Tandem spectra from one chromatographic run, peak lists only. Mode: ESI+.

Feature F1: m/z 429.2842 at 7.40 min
89.0562 (6), 105.0718 (5), 150.0785 (7), 166.1373 (5), 177.1333 (5), 180.9633 (5), 237.0626 (7), 311.2954 (7), 323.7843 (5), 324.3270 (22), 325.3340 (11), 326.1457 (5), 371.1912 (5), 429.2836 (100)

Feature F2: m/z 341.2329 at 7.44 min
79.0573 (13), 93.0698 (13), 99.0818 (16), 107.0873 (13), 130.1662 (16), 138.1055 (13), 148.0256 (13), 151.0861 (13), 166.0683 (14), 175.1522 (15), 213.1747 (16), 283.2543 (15), 326.3136 (15), 341.2323 (100)

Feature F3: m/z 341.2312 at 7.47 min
81.0706 (16), 87.1012 (13), 106.0707 (14), 106.0894 (16), 121.1105 (13), 131.9296 (12), 132.1009 (14), 133.0233 (13), 133.1058 (13), 165.1065 (12), 284.2896 (13), 296.2922 (18), 326.3067 (18), 341.2339 (100)

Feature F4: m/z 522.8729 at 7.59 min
117.0920 (100), 123.1225 (64), 175.1332 (60), 271.2270 (90), 313.2068 (41), 371.2421 (47), 389.2534 (72), 390.2569 (45), 447.2894 (59), 469.9155 (44), 505.3377 (67), 520.3624 (35), 521.3085 (51), 521.3408 (66)

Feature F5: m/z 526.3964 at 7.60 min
82.9517 (58), 89.0618 (63), 205.1064 (100), 218.1340 (74), 241.0660 (64), 271.2639 (64), 314.2133 (65), 316.1542 (57), 317.1900 (56), 337.2104 (68), 442.1866 (57), 467.2479 (64), 505.3237 (58), 523.4278 (73)

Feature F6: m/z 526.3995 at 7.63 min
89.0670 (47), 95.0865 (51), 99.1214 (47), 101.0723 (47), 133.0877 (100), 188.1436 (68), 199.2069 (62), 205.1174 (52), 243.2351 (49), 244.1686 (46), 271.2274 (49), 365.2080 (58), 414.9448 (50), 526.3946 (71)

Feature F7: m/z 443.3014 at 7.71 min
131.0022 (3), 139.0768 (3), 148.0403 (3), 188.0839 (3), 191.1089 (27), 203.0135 (3), 209.1448 (4), 229.8579 (3), 236.1344 (3), 276.7826 (3), 299.0047 (3), 334.1222 (3), 387.1246 (3), 443.3008 (100)

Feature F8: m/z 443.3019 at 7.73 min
95.0919 (5), 110.1131 (5), 120.0434 (4), 161.1338 (4), 164.1224 (4), 181.0896 (4), 191.1091 (16), 226.1464 (7), 233.0697 (4), 292.8397 (4), 359.2358 (4), 437.5269 (4), 440.4418 (5), 443.3021 (100)

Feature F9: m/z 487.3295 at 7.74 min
109.0249 (6), 109.1058 (5), 158.0976 (5), 177.0544 (6), 185.1215 (6), 186.0639 (5), 192.1760 (5), 229.0962 (5), 246.0331 (5), 256.2881 (5), 257.3154 (5), 269.0397 (7), 423.6804 (5), 487.3347 (100)

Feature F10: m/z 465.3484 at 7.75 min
92.0621 (13), 144.0816 (100), 161.1095 (14), 173.1093 (18), 177.0280 (15), 200.2363 (19), 203.1841 (16), 223.0946 (16), 245.1665 (21), 257.1619 (20), 305.1787 (19), 462.2919 (20), 462.3232 (17), 463.2849 (34)

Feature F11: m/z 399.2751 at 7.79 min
106.9446 (5), 113.0672 (5), 120.0847 (4), 139.0790 (7), 147.9748 (4), 161.0678 (6), 168.0105 (6), 188.0154 (5), 213.1253 (6), 265.2250 (4), 296.2979 (10), 309.3033 (4), 397.2352 (11), 399.2742 (100)

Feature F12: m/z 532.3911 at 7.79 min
87.0461 (58), 99.0462 (30), 99.0805 (29), 108.0876 (64), 115.0779 (42), 117.0915 (68), 155.0108 (53), 157.1215 (32), 157.9798 (29), 175.1362 (29), 193.0778 (29), 270.3069 (38), 335.2243 (40), 532.3912 (100)

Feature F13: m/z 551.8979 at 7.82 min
117.0913 (78), 175.1392 (41), 198.9779 (52), 244.1337 (42), 262.1448 (40), 263.1576 (44), 299.2614 (100), 313.1947 (77), 331.2181 (56), 367.2647 (40), 389.2451 (71), 447.2922 (76), 489.2870 (43), 503.3166 (46)

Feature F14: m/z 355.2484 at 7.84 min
91.0540 (6), 95.0846 (7), 97.1053 (6), 116.9706 (6), 117.0716 (10), 124.1128 (6), 144.0830 (100), 165.0523 (6), 171.0959 (7), 198.2188 (7), 242.9868 (6), 340.2726 (8), 340.3429 (6), 355.2511 (43)

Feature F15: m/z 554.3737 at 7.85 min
271.1563 (6), 290.1457 (7), 299.2629 (13), 300.2664 (8), 308.1519 (10), 313.2014 (11), 331.2144 (8), 371.2455 (10), 387.2291 (7), 389.2540 (13), 447.2970 (20), 448.2894 (9), 505.3325 (13), 554.3761 (100)

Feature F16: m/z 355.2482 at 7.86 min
81.0724 (9), 84.9589 (8), 91.0587 (9), 97.0328 (12), 97.0572 (9), 109.1008 (9), 134.0623 (11), 144.0828 (100), 145.0889 (21), 149.0917 (8), 155.0614 (14), 181.0947 (8), 297.3088 (8), 355.2520 (68)

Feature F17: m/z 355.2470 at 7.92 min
46.0732 (10), 81.0723 (9), 83.0893 (9), 97.0972 (10), 111.0722 (9), 115.0605 (12), 117.0821 (9), 127.0589 (9), 143.0716 (22), 144.0819 (100), 156.0716 (11), 183.0631 (9), 230.1452 (12), 355.2453 (46)

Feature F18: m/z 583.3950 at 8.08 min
117.0942 (14), 177.1129 (9), 211.1013 (9), 233.1710 (8), 371.2416 (14), 387.2326 (7), 389.2504 (12), 447.2954 (22), 447.3377 (10), 487.4160 (7), 505.3358 (19), 563.3792 (8), 581.3360 (8), 583.3966 (100)

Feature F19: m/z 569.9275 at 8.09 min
117.0924 (100), 157.1243 (36), 197.1206 (29), 200.2370 (33), 237.1354 (30), 373.2347 (38), 376.2574 (33), 389.2566 (77), 447.2992 (75), 505.3406 (71), 510.3784 (38), 512.3658 (38), 563.3792 (47), 564.3707 (32)

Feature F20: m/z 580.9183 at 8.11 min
117.0924 (60), 133.0878 (54), 157.1241 (34), 175.1339 (36), 205.0824 (33), 211.1019 (100), 270.3221 (42), 290.1835 (43), 313.2011 (44), 387.2394 (40), 389.2533 (62), 447.2979 (42), 448.3051 (44), 563.3765 (65)

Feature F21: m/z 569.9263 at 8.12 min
79.0645 (84), 87.0439 (49), 117.0942 (60), 175.1309 (55), 182.0837 (42), 273.1734 (45), 274.9726 (43), 284.1442 (47), 299.2591 (42), 313.2000 (50), 389.2537 (97), 447.3013 (100), 505.3360 (68), 563.3776 (52)

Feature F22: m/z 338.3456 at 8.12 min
109.1029 (4), 136.1134 (5), 137.1013 (4), 150.0922 (6), 152.1100 (6), 182.1216 (4), 195.0921 (11), 224.1311 (100), 225.1327 (19), 226.1344 (5), 336.2558 (38)

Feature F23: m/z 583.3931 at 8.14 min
89.0619 (10), 211.1042 (19), 270.3182 (10), 313.1962 (10), 331.2216 (12), 371.2362 (12), 372.2300 (9), 385.1759 (10), 389.2555 (21), 390.2597 (9), 447.2953 (20), 563.3754 (13), 581.3348 (17), 583.3962 (100)

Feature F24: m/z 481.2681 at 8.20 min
116.0698 (10), 169.0821 (8), 177.1104 (10), 190.1646 (9), 199.2169 (9), 200.2393 (10), 253.1274 (8), 274.9641 (9), 285.8885 (10), 291.2166 (8), 307.2211 (8), 346.0386 (8), 462.4538 (8), 481.2661 (100)

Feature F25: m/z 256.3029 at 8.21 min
77.0066 (9), 91.0580 (9), 116.9765 (9), 117.9619 (8), 121.1044 (9), 130.0645 (10), 135.9652 (10), 144.0984 (9), 144.1758 (32), 145.1747 (11), 186.2272 (8), 228.8943 (18), 241.2244 (8), 256.3030 (100)

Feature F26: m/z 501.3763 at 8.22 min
111.0790 (8), 139.0068 (7), 147.0242 (8), 148.8762 (9), 200.2410 (11), 201.9956 (9), 215.0398 (8), 224.0311 (9), 243.8868 (7), 270.3172 (35), 341.9204 (7), 385.1840 (7), 417.9153 (8), 501.3781 (100)

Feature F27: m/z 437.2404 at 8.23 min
82.0835 (12), 103.0789 (13), 134.1126 (11), 144.1008 (11), 149.0970 (11), 184.8839 (11), 200.2394 (100), 201.2410 (22), 216.9533 (12), 244.1072 (12), 253.0956 (11), 270.3181 (33), 271.3143 (18), 437.2394 (94)

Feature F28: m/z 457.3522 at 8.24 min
95.0518 (6), 134.0894 (5), 154.0375 (5), 177.1284 (8), 177.1602 (5), 179.0790 (6), 237.1109 (5), 257.8864 (5), 326.1430 (5), 332.8397 (5), 338.2760 (5), 348.7683 (5), 453.2026 (5), 457.3526 (100)

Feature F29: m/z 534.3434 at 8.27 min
103.0424 (8), 155.0085 (9), 167.0742 (7), 173.1118 (6), 279.1754 (6), 284.9776 (7), 299.2488 (6), 383.3052 (6), 422.2179 (48), 460.0113 (6), 475.1277 (7), 475.2900 (6), 478.2832 (10), 534.3428 (100)

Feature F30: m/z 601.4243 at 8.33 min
157.1230 (28), 163.1156 (33), 175.1397 (57), 267.1261 (100), 298.3442 (26), 313.2015 (32), 323.1874 (87), 331.2097 (64), 371.2487 (27), 389.2517 (56), 447.2958 (67), 448.2928 (30), 505.3371 (53), 563.3729 (34)

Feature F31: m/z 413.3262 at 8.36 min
84.0490 (5), 103.0565 (5), 112.8857 (5), 119.0877 (7), 120.0821 (23), 145.9989 (5), 160.0832 (8), 172.0611 (12), 173.0645 (9), 234.0812 (5), 285.2360 (6), 301.1844 (5), 367.3401 (6), 413.3269 (100)

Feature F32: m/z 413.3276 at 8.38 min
79.0537 (9), 100.0392 (13), 102.0560 (18), 107.0845 (8), 120.0824 (11), 123.1226 (8), 134.0694 (8), 144.9989 (8), 166.0854 (17), 172.0631 (23), 173.0723 (11), 214.1831 (16), 279.1153 (8), 413.3250 (100)

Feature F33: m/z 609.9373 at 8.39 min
100.0875 (42), 101.0945 (37), 157.1079 (39), 186.1260 (36), 233.1730 (60), 270.3197 (57), 285.2475 (73), 311.2538 (39), 331.2212 (55), 347.0809 (37), 377.8545 (37), 389.2579 (64), 447.3057 (100), 505.3402 (39)

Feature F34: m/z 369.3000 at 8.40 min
93.0694 (18), 105.0680 (23), 110.0963 (13), 130.9954 (12), 133.0014 (12), 145.1044 (12), 148.1250 (12), 151.1474 (12), 183.2142 (12), 198.1324 (18), 200.2390 (25), 308.0674 (12), 367.3704 (16), 369.2994 (100)

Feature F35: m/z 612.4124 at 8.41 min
108.0432 (15), 131.1638 (16), 200.2353 (15), 228.0841 (18), 270.3176 (40), 285.2449 (39), 286.2429 (24), 292.9041 (17), 340.2154 (21), 389.2561 (44), 447.2952 (39), 448.3351 (18), 563.3813 (16), 612.4179 (100)

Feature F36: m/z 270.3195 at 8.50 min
102.1292 (3), 184.2077 (4), 186.2243 (42), 187.2274 (5), 270.3190 (100)

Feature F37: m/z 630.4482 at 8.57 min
99.0803 (45), 115.0735 (30), 117.0919 (44), 233.1748 (30), 313.2026 (36), 331.2152 (56), 349.0280 (31), 389.2502 (82), 390.2496 (32), 447.2988 (100), 505.3398 (28), 563.3749 (71), 604.4230 (27), 621.4224 (41)

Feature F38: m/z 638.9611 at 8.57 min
101.0984 (22), 137.1144 (26), 157.1246 (26), 175.1333 (33), 233.1775 (23), 331.2141 (32), 332.2161 (22), 389.2494 (78), 447.2926 (100), 505.3379 (59), 563.3712 (48), 621.4267 (38), 636.4192 (48), 637.4028 (25)

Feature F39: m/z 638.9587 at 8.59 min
101.0945 (25), 117.0949 (37), 175.1347 (55), 313.1962 (37), 331.2140 (39), 389.2593 (35), 447.2950 (95), 464.2674 (25), 505.3357 (50), 506.3473 (41), 576.3779 (43), 621.4357 (24), 636.4096 (61), 637.4092 (100)

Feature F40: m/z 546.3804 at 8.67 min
161.0625 (8), 197.0836 (8), 200.2424 (16), 225.0760 (14), 270.3167 (12), 271.3174 (7), 276.1612 (11), 322.1289 (7), 377.1888 (9), 377.2661 (9), 434.2584 (36), 435.2543 (7), 544.3711 (10), 546.3790 (100)

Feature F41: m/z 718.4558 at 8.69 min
131.0478 (5), 306.1583 (5), 352.1700 (6), 374.1612 (5), 434.1846 (5), 486.2880 (9), 546.3077 (23), 547.3081 (6), 606.3307 (7), 658.4338 (23), 659.4342 (8), 715.4402 (10), 716.4584 (12), 718.4570 (100)

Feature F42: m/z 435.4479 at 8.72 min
105.9788 (4), 135.9267 (4), 159.9978 (4), 173.0360 (4), 185.0121 (3), 189.0095 (5), 200.2393 (100), 201.2427 (24), 270.3197 (15), 271.3232 (5), 315.1520 (4), 315.8900 (3), 347.1888 (4), 391.2883 (4)

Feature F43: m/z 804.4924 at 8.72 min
130.0535 (10), 314.1702 (12), 358.1688 (9), 387.2539 (10), 571.3344 (9), 632.3467 (19), 684.4558 (10), 685.4525 (10), 744.4694 (19), 746.4692 (13), 748.4519 (13), 801.4796 (14), 802.4907 (17), 804.4893 (100)

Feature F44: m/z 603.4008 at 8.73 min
207.1055 (12), 301.2007 (11), 325.2166 (14), 330.2158 (13), 361.2043 (12), 409.2914 (14), 462.3048 (11), 491.2723 (13), 522.4103 (11), 543.3704 (21), 544.3920 (11), 568.3676 (11), 601.4645 (11), 603.4021 (100)

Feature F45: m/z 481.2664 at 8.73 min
134.0894 (9), 139.1144 (11), 197.0900 (11), 211.0213 (10), 222.9046 (11), 242.2863 (11), 243.2908 (15), 290.0706 (9), 310.2101 (9), 432.8826 (9), 461.4288 (12), 479.1790 (11), 479.3672 (9), 481.2647 (100)

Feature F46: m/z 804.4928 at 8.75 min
157.1369 (9), 227.0910 (7), 263.1968 (9), 314.1663 (8), 357.1037 (7), 572.3867 (10), 573.3223 (7), 632.3505 (14), 684.4495 (9), 684.5270 (8), 744.4828 (11), 745.4733 (13), 802.4857 (10), 804.4925 (100)

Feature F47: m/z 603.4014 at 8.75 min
223.1469 (19), 270.3269 (19), 275.1561 (14), 301.1880 (17), 325.2144 (21), 326.2054 (17), 361.2066 (24), 482.3203 (13), 491.2787 (28), 492.2668 (14), 543.3861 (33), 544.3810 (19), 545.3903 (14), 603.4017 (100)

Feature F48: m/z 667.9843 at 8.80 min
117.0934 (52), 157.1012 (42), 175.1359 (28), 200.2429 (25), 270.3246 (38), 313.2011 (35), 389.2574 (26), 429.2982 (35), 435.2964 (26), 447.2969 (100), 505.3411 (38), 506.3408 (31), 563.3883 (48), 621.4255 (45)

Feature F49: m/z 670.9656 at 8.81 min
149.1335 (7), 175.1306 (11), 175.1538 (8), 200.2402 (24), 284.3453 (7), 313.2019 (11), 329.2059 (7), 331.2351 (11), 389.2585 (15), 445.2803 (7), 447.3058 (9), 505.3436 (8), 608.4316 (9), 670.9681 (100)

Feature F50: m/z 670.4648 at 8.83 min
117.0945 (14), 175.1392 (8), 177.1268 (6), 291.2107 (9), 313.2145 (6), 314.1993 (7), 389.2595 (9), 447.3021 (22), 448.2990 (10), 504.3390 (7), 505.3444 (9), 563.3880 (10), 621.4359 (8), 670.4617 (100)

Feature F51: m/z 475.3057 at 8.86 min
172.1291 (8), 173.0448 (9), 200.2422 (39), 242.2845 (16), 251.0517 (100), 252.0563 (31), 307.1169 (93), 308.1203 (24), 363.1769 (68), 364.1776 (23), 419.2473 (19), 459.2854 (9), 473.3199 (26), 475.3080 (8)

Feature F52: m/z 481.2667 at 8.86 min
130.1603 (11), 189.0677 (9), 200.2379 (12), 222.1231 (10), 243.0690 (9), 245.1903 (11), 256.9506 (10), 274.1779 (9), 275.9483 (8), 288.9899 (9), 289.8658 (9), 304.9756 (9), 348.4142 (11), 481.2640 (100)

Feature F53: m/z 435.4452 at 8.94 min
98.9858 (6), 111.8948 (3), 116.1500 (5), 120.0930 (3), 144.0785 (4), 145.0201 (3), 161.0056 (4), 186.2258 (4), 200.2398 (100), 201.2437 (17), 270.3156 (13), 271.0475 (4), 271.3204 (9), 416.2770 (4)

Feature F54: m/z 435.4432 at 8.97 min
97.1007 (5), 102.9367 (4), 103.0376 (5), 139.1226 (4), 174.9877 (5), 186.2236 (4), 200.2384 (100), 201.2411 (30), 205.0221 (4), 242.8549 (4), 270.3165 (24), 271.3207 (8), 349.1951 (6), 433.3134 (4)

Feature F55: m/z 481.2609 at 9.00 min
117.9909 (12), 143.0014 (11), 191.0022 (10), 193.0101 (11), 204.8171 (12), 213.0833 (11), 244.2849 (13), 276.9952 (10), 280.9394 (10), 280.9760 (12), 349.0236 (13), 408.8020 (10), 479.2721 (31), 481.2617 (100)

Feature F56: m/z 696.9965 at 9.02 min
87.0487 (34), 108.0864 (46), 157.1076 (63), 186.1229 (46), 200.2363 (99), 233.1754 (34), 313.2024 (53), 389.2502 (38), 447.2901 (100), 505.3374 (47), 506.3330 (46), 557.4510 (40), 622.4258 (36), 679.4633 (76)

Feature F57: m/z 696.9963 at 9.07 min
117.0925 (70), 164.0099 (59), 176.1399 (57), 200.2359 (55), 215.1513 (56), 233.1762 (52), 331.2101 (53), 387.2343 (49), 389.2530 (84), 447.2968 (68), 497.2811 (83), 505.3372 (100), 563.3754 (78), 621.4377 (51)

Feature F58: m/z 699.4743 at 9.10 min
164.0100 (14), 186.1243 (16), 200.2379 (13), 215.1459 (16), 331.2049 (12), 389.2437 (21), 429.2737 (15), 505.3293 (17), 535.4639 (13), 557.4479 (14), 563.3718 (17), 621.4238 (15), 655.4075 (14), 699.4747 (100)

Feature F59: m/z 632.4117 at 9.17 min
80.9522 (11), 133.0916 (10), 169.0627 (17), 200.2338 (20), 209.0803 (10), 234.1484 (12), 290.1395 (17), 293.1730 (29), 308.1515 (17), 311.6840 (10), 491.3401 (11), 572.3945 (20), 630.3965 (16), 632.4120 (100)

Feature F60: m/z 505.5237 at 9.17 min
92.0292 (3), 103.0762 (3), 145.0653 (4), 171.9881 (3), 186.2178 (6), 200.2381 (11), 201.2413 (5), 270.0792 (3), 270.3159 (100), 271.3194 (24), 286.1652 (4), 328.9977 (3), 353.0858 (3), 503.3170 (5)

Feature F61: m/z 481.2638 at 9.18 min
149.1323 (8), 156.9640 (8), 161.0243 (8), 180.8719 (9), 189.1174 (8), 200.2344 (8), 205.1003 (9), 251.9323 (8), 286.0192 (8), 295.9382 (8), 350.2938 (9), 461.4168 (8), 478.3281 (8), 481.2618 (100)

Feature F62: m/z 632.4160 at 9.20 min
195.1052 (19), 263.1483 (19), 264.1620 (19), 266.1331 (20), 281.1599 (21), 290.1227 (18), 308.1402 (20), 357.0619 (20), 358.0743 (20), 359.3506 (17), 405.2336 (20), 572.3842 (27), 573.3881 (20), 632.4139 (100)

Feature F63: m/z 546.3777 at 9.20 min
109.1071 (12), 130.1664 (13), 137.0556 (16), 167.0063 (14), 183.0623 (15), 191.0740 (12), 200.2377 (100), 261.2954 (13), 270.3146 (44), 271.3230 (12), 439.2385 (13), 543.4162 (29), 544.3527 (19), 546.3727 (53)

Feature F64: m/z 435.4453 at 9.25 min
116.1449 (3), 200.2385 (100), 201.2423 (15), 270.3167 (20), 271.3172 (5)

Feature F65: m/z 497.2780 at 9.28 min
88.9864 (19), 105.0348 (11), 133.0616 (10), 185.1662 (11), 200.2320 (14), 235.0660 (10), 309.2738 (10), 323.1538 (11), 385.1613 (10), 441.2161 (22), 442.2256 (23), 443.2284 (10), 495.2402 (13), 497.2771 (100)

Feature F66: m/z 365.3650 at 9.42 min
106.0435 (3), 116.1458 (4), 183.1890 (11), 200.2383 (100), 201.2412 (15)

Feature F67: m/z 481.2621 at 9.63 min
80.9539 (7), 98.9800 (9), 130.1637 (7), 137.1044 (7), 200.0717 (7), 200.2331 (14), 218.1388 (7), 242.0535 (9), 316.9873 (7), 367.0175 (8), 452.0068 (9), 478.3359 (7), 479.3453 (7), 481.2629 (100)

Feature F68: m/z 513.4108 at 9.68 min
118.0689 (4), 119.0862 (4), 130.1627 (9), 133.0868 (4), 163.1220 (4), 172.2081 (4), 181.0563 (4), 181.9551 (4), 200.2400 (5), 201.2441 (7), 270.3131 (5), 274.0527 (4), 363.1759 (6), 513.4117 (100)

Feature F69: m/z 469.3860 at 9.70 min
116.0580 (3), 133.9757 (3), 163.0712 (4), 163.1423 (4), 170.9857 (3), 184.9039 (3), 200.2410 (9), 207.1368 (3), 226.9424 (3), 342.6861 (3), 402.8842 (4), 411.7177 (3), 422.3814 (4), 469.3869 (100)

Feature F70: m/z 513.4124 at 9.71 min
98.0925 (4), 171.0273 (4), 173.1368 (4), 200.2380 (4), 226.9095 (4), 249.9787 (4), 251.0467 (4), 270.3139 (4), 307.1142 (4), 336.7984 (5), 363.1810 (4), 483.0909 (4), 511.3580 (4), 513.4122 (100)

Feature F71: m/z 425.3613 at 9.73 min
114.0941 (6), 116.9720 (5), 125.0617 (5), 133.0868 (6), 144.9957 (6), 149.1346 (5), 164.9627 (5), 189.0079 (6), 230.0915 (5), 257.2945 (6), 304.1842 (6), 307.1347 (6), 378.2602 (6), 425.3599 (100)

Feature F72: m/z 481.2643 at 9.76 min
98.9824 (19), 109.1092 (9), 111.0445 (10), 124.0877 (10), 173.9013 (9), 198.2231 (11), 200.2379 (25), 210.0823 (10), 226.1316 (11), 242.2865 (25), 246.0936 (10), 270.3163 (14), 350.1556 (9), 481.2603 (100)

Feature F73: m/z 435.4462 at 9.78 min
116.1432 (4), 200.2384 (100), 201.2403 (13), 270.3157 (20), 271.3197 (5)

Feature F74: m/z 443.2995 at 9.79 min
139.0760 (7), 141.9482 (6), 150.0877 (7), 189.0244 (7), 196.0714 (7), 200.2376 (16), 219.1471 (6), 243.1373 (7), 253.0936 (6), 270.3208 (7), 399.0593 (10), 404.1142 (6), 441.2867 (10), 443.2982 (100)

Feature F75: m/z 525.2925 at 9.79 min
89.0577 (5), 89.0765 (7), 123.1220 (6), 130.1584 (6), 149.1322 (6), 156.0786 (6), 200.2385 (8), 291.9642 (6), 353.0221 (6), 432.8922 (8), 443.8188 (6), 495.8708 (6), 523.2791 (10), 525.2884 (100)

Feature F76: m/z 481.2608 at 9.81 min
200.2447 (10), 219.1134 (8), 242.2834 (12), 243.2883 (12), 270.2391 (8), 270.3175 (16), 303.8031 (9), 311.8311 (9), 319.7256 (8), 332.1380 (8), 454.8219 (9), 478.8668 (8), 479.2547 (10), 481.2616 (100)

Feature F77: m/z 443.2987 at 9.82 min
88.9808 (6), 130.1587 (6), 192.1058 (8), 196.1911 (8), 199.0637 (7), 200.2387 (21), 201.2375 (6), 266.7053 (6), 324.7997 (6), 333.8029 (6), 438.2644 (5), 440.3434 (6), 441.3826 (7), 443.2975 (100)

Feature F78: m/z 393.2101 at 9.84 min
103.1022 (12), 116.1431 (11), 130.1625 (12), 138.1398 (12), 149.0235 (28), 159.0802 (11), 177.0889 (14), 177.1113 (16), 200.2360 (50), 201.2401 (28), 228.2656 (18), 345.1227 (16), 391.1902 (18), 393.2104 (100)

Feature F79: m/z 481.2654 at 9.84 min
89.0595 (8), 151.0096 (9), 181.0776 (9), 200.2377 (19), 242.2843 (23), 242.8490 (9), 243.2868 (16), 257.2530 (9), 270.3160 (11), 282.1172 (8), 390.2375 (9), 477.3149 (9), 479.2423 (19), 481.2609 (100)

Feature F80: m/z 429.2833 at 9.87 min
97.0304 (9), 102.0596 (7), 149.0256 (8), 162.0931 (8), 186.8919 (8), 188.1292 (8), 200.2368 (13), 220.1431 (10), 254.1828 (8), 327.1436 (8), 343.1468 (8), 347.1350 (9), 358.2630 (8), 429.2773 (100)

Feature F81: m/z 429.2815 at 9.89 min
89.0634 (9), 135.0917 (9), 160.0747 (8), 165.0960 (8), 171.1158 (9), 185.1041 (8), 200.0297 (7), 200.2385 (9), 240.2541 (8), 270.3091 (10), 315.1783 (8), 412.3958 (7), 427.2956 (8), 429.2838 (100)

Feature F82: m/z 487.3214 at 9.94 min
133.0960 (9), 138.1118 (12), 144.1758 (18), 145.1873 (12), 149.1468 (11), 156.0835 (8), 160.2004 (11), 200.2385 (19), 238.0898 (8), 256.3018 (30), 270.3185 (9), 321.1310 (10), 345.9875 (9), 487.3240 (100)

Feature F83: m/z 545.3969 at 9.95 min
117.1484 (3), 129.1154 (5), 130.1655 (4), 144.0709 (3), 148.0733 (4), 184.2072 (4), 200.2390 (100), 201.2437 (19), 203.0519 (5), 233.0620 (3), 242.2838 (5), 270.3178 (50), 271.3220 (9), 495.8280 (4)

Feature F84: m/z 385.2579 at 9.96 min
117.1507 (16), 122.0965 (14), 123.1221 (17), 130.1624 (16), 151.0895 (13), 200.2396 (22), 203.0408 (16), 213.1333 (13), 261.9002 (15), 270.3341 (18), 333.2478 (13), 338.3336 (28), 345.2561 (14), 385.2588 (100)

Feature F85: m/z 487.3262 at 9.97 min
75.9682 (10), 89.0634 (11), 144.1713 (10), 149.0838 (10), 173.9042 (10), 200.2375 (15), 213.0607 (11), 243.0600 (11), 256.3034 (17), 323.1257 (15), 454.9241 (13), 485.1822 (10), 485.3893 (11), 487.3235 (100)

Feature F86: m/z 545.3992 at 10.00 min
89.0634 (4), 101.0579 (4), 107.0820 (3), 200.2386 (100), 201.2412 (23), 242.2824 (5), 270.3169 (38), 271.3242 (7), 371.9508 (3), 487.4879 (3)

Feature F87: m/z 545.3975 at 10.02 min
78.8696 (4), 124.0501 (3), 130.1578 (3), 184.8851 (3), 192.0673 (3), 200.1112 (3), 200.2386 (100), 201.2409 (18), 202.2426 (4), 242.2837 (6), 270.3168 (41), 271.3220 (13)

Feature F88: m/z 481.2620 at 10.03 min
98.9852 (22), 107.0819 (10), 128.1550 (12), 131.1698 (11), 177.1353 (11), 200.2343 (12), 201.2373 (10), 239.1400 (10), 242.2862 (39), 243.2887 (28), 298.3433 (12), 314.3036 (10), 358.0482 (11), 481.2596 (100)

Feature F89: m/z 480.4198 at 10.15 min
98.9848 (100), 104.9964 (6), 113.1347 (5), 173.0260 (5), 200.2396 (8), 239.1531 (8), 242.2831 (18), 243.2952 (12), 270.3197 (10), 272.2533 (4), 288.2106 (5), 311.1305 (5), 315.3062 (4), 384.7921 (5)

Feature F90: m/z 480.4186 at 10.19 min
98.9848 (100), 114.1240 (12), 128.0651 (11), 130.1653 (14), 186.2202 (14), 198.2192 (10), 200.2358 (35), 210.0972 (12), 223.0904 (12), 232.9349 (11), 241.2382 (10), 242.2825 (83), 243.2840 (14), 245.1098 (14)

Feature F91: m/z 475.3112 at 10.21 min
130.1614 (4), 200.2383 (100), 201.2419 (16), 202.2431 (3), 242.2849 (22), 251.0446 (11), 307.1100 (3), 363.1708 (5), 473.3102 (15)

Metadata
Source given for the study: environmental samples
MS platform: maXis
Preparation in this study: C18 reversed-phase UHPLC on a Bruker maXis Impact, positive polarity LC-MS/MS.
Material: bacterial isolate
Setting: cave
Study: Cave Bacteria Metabolic Profiling
Repository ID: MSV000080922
